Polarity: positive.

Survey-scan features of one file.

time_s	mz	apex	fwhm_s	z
972	363.282	1.0e2	8	-
972	397.343	9.3e1	3	-
972	418.348	6.2e1	17	-
972	709.621	5.4e1	3	-
972	804.614	4.2e1	4	-
973	475.403	1.9e2	89	-
973	575.541	1.9e2	5	-
973	670.613	1.8e2	14	-
973	392.313	9.8e1	11	-
973	353.298	9.7e1	3	-
973	681.585	7.2e1	3	-
973	711.632	5.8e1	4	-
973	728.710	5.8e1	4	-
973	719.555	4.8e1	4	-
973	690.687	1.7e2	10	-
973	573.406	1.6e2	6	-
973	513.418	1.4e2	23	-
973	691.679	8.5e1	9	-
973	368.315	8.3e1	3	-
973	699.648	8.0e1	6	-
973	616.455	6.2e1	5	-
973	790.596	6.1e1	9	-
973	687.523	5.9e1	6	-
973	730.719	5.9e1	13	-
973	291.257	5.4e1	7	-
973	730.561	5.0e1	3	-
973	457.461	4.7e1	5	-
974	557.469	1.6e2	3	-
974	702.544	1.3e2	11	-
974	471.377	1.2e2	4	-
974	666.687	1.0e2	3	-
974	354.297	8.8e1	5	-
974	458.376	8.7e1	8	-
974	444.356	8.1e1	5	-
974	715.680	7.5e1	7	-
974	732.558	6.6e1	7	-
974	501.420	1.7e2	27	-
974	377.299	1.5e2	3	-
974	575.443	1.5e2	10	-
974	499.403	1.4e2	13	-
974	585.508	1.3e2	4	-
974	541.437	1.2e2	8	-
974	514.531	1.1e2	7	-
974	389.292	9.6e1	21	-
974	652.555	8.5e1	3	-
974	349.286	7.8e1	9	-
974	718.719	7.8e1	7	-
974	382.346	6.3e1	16	-
974	683.639	5.7e1	4	-
974	351.280	5.6e1	8	-
974	343.305	5.3e1	7	-
974	864.684	5.2e1	11	-
974	711.658	5.0e1	6	-
974	758.601	4.3e1	4	-
975	461.387	1.9e2	17	-
975	396.346	1.7e2	32	-
975	425.383	1.7e2	21	-
975	401.294	1.4e2	28	-
975	473.389	1.4e2	9	-
975	657.583	1.2e2	3	-
975	555.454	1.1e2	11	-
975	701.682	7.0e1	10	-
975	402.308	6.2e1	11	-
975	744.577	5.6e1	9	-
975	439.399	1.4e2	7	-
975	613.545	1.3e2	8	-
975	499.505	1.3e2	3	-
975	642.218	1.1e2	3	-
975	486.502	1.0e2	26	-
975	539.425	9.4e1	9	-
975	458.371	9.1e1	12	-
975	403.312	7.3e1	7	-
975	738.668	7.0e1	9	-
975	472.495	6.6e1	17	-
975	722.649	6.1e1	4	-
975	370.342	4.3e1	7	-
976	559.492	1.9e2	4	-
976	483.471	1.9e2	8	-
976	453.410	1.8e2	9	-
976	445.339	1.7e2	8	-
976	657.601	1.3e2	12	-
976	684.634	1.3e2	5	1
976	653.549	8.3e1	4	-
976	431.348	8.1e1	4	-
976	694.720	6.7e1	7	-
976	593.157	5.0e1	2	-
976	377.294	1.5e2	4	-
976	433.357	1.4e2	27	-
976	371.107	1.3e2	4	-
976	696.643	1.1e2	12	-
976	659.517	8.7e1	2	-
976	673.648	8.7e1	4	-
976	428.422	8.0e1	5	-
976	730.709	6.2e1	12	-
976	102.095	6.1e1	12	-
977	697.444	1.5e2	4	-
977	570.593	1.3e2	5	-
977	554.446	9.4e1	5	-
977	710.650	8.1e1	4	-
977	382.341	7.4e1	5	-
977	313.247	4.6e1	3	-
977	715.690	4.1e1	5	-
977	531.463	1.9e2	7	-
977	367.311	1.3e2	15	-
977	357.271	9.1e1	13	-
977	397.352	9.0e1	10	-
977	139.994	8.9e1	10	-
977	341.943	5.0e1	4	-
978	499.510	1.2e2	2	-
978	440.428	1.1e2	9	-
978	677.673	9.3e1	3	-
978	458.480	5.3e1	3	-
978	663.225	9.7e1	4	-
978	469.359	7.0e1	3	-
979	638.276	1.4e2	4	-
979	608.859	1.0e2	3	-
979	394.349	9.3e1	9	-
979	701.279	6.4e1	3	-
979	921.689	5.2e1	4	-
979	671.274	1.6e2	4	-
979	607.875	1.6e2	3	-
979	673.290	1.5e2	4	1
979	689.284	1.1e2	4	1
979	621.273	9.1e1	5	-
979	369.326	6.8e1	5	-
979	705.280	6.6e1	3	-
979	654.264	6.0e1	4	-
979	661.219	5.8e1	3	-
980	103.961	8.6e1	82	-
980	705.708	5.1e1	5	-
980	714.690	7.7e1	10	-
980	470.361	5.7e1	5	-
980	617.473	5.5e1	4	-
981	601.545	1.8e2	9	-
981	629.581	1.4e2	4	-
981	598.630	1.1e2	17	-
981	920.702	1.1e2	5	-
981	683.626	8.0e1	4	-
981	653.685	7.1e1	11	-
981	543.563	6.7e1	4	-
981	747.573	6.6e1	15	-
981	458.474	5.0e1	5	-
981	661.644	1.4e2	26	-
981	639.656	1.0e2	8	-
981	754.688	4.6e1	5	-
982	531.469	1.8e2	3	-
982	445.346	1.8e2	5	-
982	654.600	1.7e2	21	-
982	926.594	1.4e2	3	-
982	599.514	1.3e2	5	-
982	876.660	1.3e2	7	-
982	500.421	1.2e2	11	-
982	432.367	8.1e1	4	-
982	689.676	8.1e1	10	-
982	927.585	7.2e1	3	-
982	687.529	5.3e1	4	-
982	623.627	2.0e2	7	-
982	377.299	1.5e2	25	-
982	655.576	1.2e2	10	-
982	434.373	1.2e2	4	-
982	541.449	1.2e2	9	-
982	700.673	1.1e2	10	-
982	583.490	9.1e1	10	-
982	597.505	8.9e1	6	-
982	699.643	8.5e1	6	-
982	291.259	6.0e1	6	-
982	704.561	5.1e1	5	-
982	313.249	4.9e1	6	-
983	543.464	1.6e2	4	-
983	427.391	9.9e1	5	-
983	431.343	9.0e1	20	-
983	405.325	8.4e1	16	-
983	659.508	8.4e1	5	-
983	413.391	7.0e1	5	-
983	273.176	5.6e1	6	-
983	343.308	5.2e1	7	-
983	693.705	5.0e1	6	-
983	459.371	1.7e2	7	-
983	557.475	1.7e2	4	-
983	654.590	1.6e2	6	-
983	585.516	1.5e2	5	-
983	658.519	1.4e2	5	-
983	421.357	1.3e2	31	-
983	486.405	1.2e2	10	-
983	667.567	9.1e1	5	-
983	511.394	7.8e1	3	-
983	881.623	7.6e1	6	-
983	661.500	5.4e1	3	-
983	752.687	4.7e1	5	-
983	370.344	4.3e1	4	-
984	531.464	1.9e2	3	-
984	652.668	1.8e2	3	-
984	587.530	1.7e2	8	-
984	686.655	1.6e2	20	1
984	698.628	1.4e2	5	-
984	419.352	1.4e2	6	-
984	712.643	1.3e2	33	-
984	837.597	1.2e2	7	1
984	366.317	1.1e2	20	-
984	392.313	1.0e2	3	-
984	394.343	1.0e2	7	-
984	368.322	8.6e1	13	-
984	720.707	7.4e1	10	-
984	877.676	7.4e1	4	-
984	670.616	1.9e2	9	-
984	471.377	1.1e2	19	-
984	677.667	1.0e2	2	-
984	415.309	8.5e1	10	-
984	718.710	7.3e1	6	-
984	403.313	7.1e1	4	-
984	273.172	6.6e1	8	-
984	853.573	6.2e1	4	-
984	846.657	5.8e1	4	-
984	383.341	5.7e1	10	-
985	396.348	1.8e2	8	-
985	485.386	1.6e2	10	-
985	444.360	8.3e1	6	-
985	497.389	8.2e1	8	-
985	460.390	1.3e2	15	-
985	457.361	1.2e2	5	-
985	673.638	1.1e2	8	-
985	716.703	9.7e1	24	-
985	389.290	8.8e1	3	-
985	701.666	5.8e1	3	-
985	651.530	5.2e1	3	-
986	543.457	1.8e2	6	-
986	454.439	1.6e2	4	-
986	499.515	1.1e2	6	-
986	714.679	1.0e2	10	-
986	412.392	1.0e2	9	-
986	366.320	9.5e1	19	-
986	539.434	8.3e1	2	-
986	369.318	7.9e1	4	-
986	597.511	7.7e1	4	-
986	363.289	7.4e1	4	-
986	802.630	7.3e1	9	-
986	679.687	7.2e1	9	-
986	336.301	5.1e1	5	-
986	713.499	4.8e1	5	-
986	664.670	2.0e2	10	1
986	626.559	1.9e2	8	-
986	541.558	1.5e2	14	-
986	793.566	1.3e2	7	1
986	434.377	1.2e2	9	-
986	432.360	7.4e1	12	-
986	471.472	6.6e1	8	-
986	414.407	6.0e1	13	-
986	404.321	5.1e1	5	-
986	356.313	4.5e1	3	-
987	631.596	1.9e2	7	-
987	453.414	1.7e2	17	-
987	668.614	1.6e2	13	-
987	587.538	1.4e2	6	-
987	708.629	7.8e1	7	-
987	395.343	7.0e1	13	-
987	710.654	7.0e1	2	-
987	442.357	7.0e1	9	-
987	472.490	5.6e1	5	-
987	720.725	5.5e1	5	-
987	559.500	1.8e2	2	-
987	749.542	1.6e2	6	-
987	645.615	1.5e2	24	-
987	663.660	1.3e2	10	-
987	469.452	1.3e2	9	-
987	417.322	9.3e1	6	-
987	397.349	8.9e1	4	-
987	514.542	8.2e1	3	-
987	428.416	7.7e1	21	-
987	703.697	7.5e1	10	-
987	338.347	5.5e1	8	-
988	448.384	1.8e2	4	-
988	488.418	1.8e2	26	-
988	514.441	1.5e2	11	-
988	513.524	1.5e2	19	-
988	666.690	1.4e2	12	-
988	698.625	1.4e2	3	-
988	472.389	1.0e2	48	-
988	407.343	8.7e1	14	-
988	750.556	8.1e1	5	-
988	926.267	4.3e1	2	-
988	443.342	1.2e2	26	-
988	584.615	1.1e2	6	-
988	637.508	5.8e1	7	-
988	418.340	5.8e1	5	-
988	795.569	4.8e1	3	-
989	599.528	1.6e2	7	-
989	625.650	1.2e2	15	1
989	570.598	1.2e2	6	-
989	284.302	8.0e1	5	-
989	765.522	5.5e1	5	-
989	569.588	1.9e2	9	-
989	652.674	1.5e2	7	-
989	415.315	9.4e1	5	-
989	284.300	8.6e1	4	-
989	740.674	8.2e1	7	-
989	706.514	6.5e1	6	-
989	759.601	5.9e1	4	-
989	663.471	5.6e1	5	-
990	640.571	1.9e2	3	-
990	517.454	1.8e2	5	-
990	714.580	1.2e2	7	-
990	694.614	1.0e2	4	-
990	705.709	5.5e1	11	-
990	557.474	1.6e2	5	-
990	557.587	5.9e1	3	-
991	557.462	1.7e2	5	-
991	555.448	1.3e2	6	-
991	403.305	9.1e1	6	-
991	514.532	8.9e1	3	-
991	639.535	7.8e1	3	-
991	406.344	7.2e1	6	-
991	716.562	6.1e1	5	-
991	442.346	5.9e1	5	-
991	513.419	1.4e2	12	-
991	703.553	8.7e1	5	-
991	719.571	5.6e1	5	-
991	730.718	5.4e1	3	-
991	494.820	4.5e1	3	-
992	555.571	1.8e2	8	-
992	380.327	1.2e2	8	-
992	102.095	7.9e1	10	-
992	363.284	7.1e1	8	-
992	924.268	6.1e1	9	-
992	833.646	5.7e1	10	-
992	545.470	1.8e2	4	-
992	367.307	1.4e2	13	-
992	661.497	1.3e2	8	1
992	446.367	1.2e2	15	-
992	500.523	9.0e1	14	-
992	486.513	6.1e1	3	-
992	751.529	5.8e1	8	-
993	543.456	1.6e2	4	-
993	668.608	1.5e2	6	-
993	655.574	1.4e2	7	-
993	572.439	1.3e2	5	-
993	419.346	1.1e2	4	-
993	573.529	9.8e1	4	-
993	788.622	9.3e1	4	-
993	561.428	7.5e1	7	-
993	595.484	7.4e1	4	-
993	689.543	6.7e1	3	-
993	291.259	5.6e1	11	-
993	448.384	1.8e2	11	-
993	571.476	1.8e2	11	-
993	640.565	1.7e2	4	-
993	654.587	1.5e2	5	-
993	698.622	1.4e2	4	-
993	555.457	1.4e2	21	-
993	429.323	9.1e1	12	-
993	415.305	8.7e1	5	-
993	679.691	8.4e1	6	-
993	718.710	7.6e1	5	-
993	444.360	7.3e1	9	-
993	587.444	6.2e1	7	-
993	693.713	5.4e1	4	-
993	681.699	5.3e1	4	-
993	926.268	4.8e1	3	-
994	702.541	1.2e2	4	-
994	663.664	1.1e2	4	-
994	417.322	8.7e1	6	-
994	485.493	6.6e1	9	-
994	1038.911	4.6e1	5	-
994	670.205	1.9e2	4	1
994	587.531	1.4e2	6	-
994	624.207	1.2e2	7	-
994	700.200	8.8e1	3	-
994	706.717	8.5e1	8	-
994	349.290	5.6e1	4	-
995	617.476	1.5e2	9	-
995	658.512	1.5e2	12	-
995	499.408	1.4e2	17	-
995	418.341	6.0e1	13	-
995	701.684	6.0e1	4	-
995	559.485	1.9e2	5	-
995	640.582	1.8e2	6	-
995	582.489	1.3e2	6	-
995	585.515	1.3e2	4	-
995	614.184	1.0e2	10	1
995	653.550	9.5e1	4	-
995	697.610	8.9e1	4	-
995	345.250	8.8e1	6	-
995	626.201	6.8e1	6	-
995	432.367	6.0e1	3	-
995	716.549	5.2e1	6	-
996	500.419	1.3e2	11	-
996	700.666	1.1e2	3	-
996	746.573	8.9e1	4	1
996	371.299	8.7e1	3	-
996	354.300	8.0e1	6	-
996	625.208	7.5e1	6	-
996	569.476	1.8e2	8	-
996	597.619	1.5e2	6	-
996	456.443	1.2e2	5	-
996	726.645	1.1e2	14	-
996	597.493	9.6e1	4	-
996	789.619	6.0e1	6	-
996	660.490	5.8e1	5	-
997	583.491	1.2e2	9	-
997	554.459	1.0e2	10	-
997	710.635	1.0e2	5	-
